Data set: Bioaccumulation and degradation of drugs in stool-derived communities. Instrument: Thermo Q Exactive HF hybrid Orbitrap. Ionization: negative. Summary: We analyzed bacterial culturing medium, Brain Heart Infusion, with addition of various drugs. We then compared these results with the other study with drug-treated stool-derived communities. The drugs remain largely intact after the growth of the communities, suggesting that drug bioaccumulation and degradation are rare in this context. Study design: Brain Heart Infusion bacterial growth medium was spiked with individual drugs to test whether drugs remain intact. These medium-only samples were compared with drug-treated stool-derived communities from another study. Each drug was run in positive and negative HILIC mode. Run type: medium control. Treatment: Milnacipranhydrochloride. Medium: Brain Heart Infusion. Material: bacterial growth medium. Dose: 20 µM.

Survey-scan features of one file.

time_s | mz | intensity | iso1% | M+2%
64 | 261.065 | 2.1e5 | - | -
64 | 193.995 | 2.1e5 | - | -
64 | 535.187 | 1.9e5 | - | -
64 | 258.110 | 1.3e5 | - | -
64 | 161.026 | 1.3e5 | - | -
65 | 470.172 | 4.3e5 | - | -
65 | 315.120 | 3.4e5 | - | -
65 | 473.166 | 2.9e5 | - | -
65 | 143.034 | 2.2e5 | - | -
65 | 181.098 | 7.1e5 | - | -
65 | 519.159 | 6.2e5 | 22 | -
65 | 165.066 | 4.2e5 | - | -
65 | 273.017 | 2.6e5 | - | -
65 | 428.167 | 2.2e5 | - | -
65 | 256.119 | 1.7e5 | - | -
65 | 321.018 | 1.5e5 | - | -
65 | 438.200 | 1.5e5 | - | -
65 | 280.053 | 1.3e5 | - | -
65 | 64.769 | 1.3e5 | - | -
66 | 325.013 | 3.6e5 | - | -
66 | 507.153 | 1.9e5 | - | -
66 | 295.052 | 1.6e5 | - | -
66 | 504.159 | 1.5e5 | - | -
66 | 137.035 | 1.4e5 | - | -
66 | 172.097 | 1.4e5 | - | -
66 | 232.932 | 1.7e5 | - | -
66 | 111.008 | 1.6e5 | - | -
66 | 114.024 | 1.5e5 | - | -
66 | 105.018 | 1.3e5 | - | -
66 | 202.108 | 7.5e5 | 9 | -
66 | 212.104 | 7.1e5 | - | -
66 | 293.076 | 3.1e5 | - | -
66 | 320.099 | 2.1e5 | - | -
66 | 475.182 | 2.1e5 | - | -
66 | 155.082 | 1.5e5 | - | -
66 | 509.169 | 1.3e5 | - | -
67 | 487.187 | 1.1e6 | 26 | -
67 | 148.062 | 8.3e5 | - | -
67 | 263.080 | 2.6e5 | - | -
67 | 167.082 | 2.3e5 | - | -
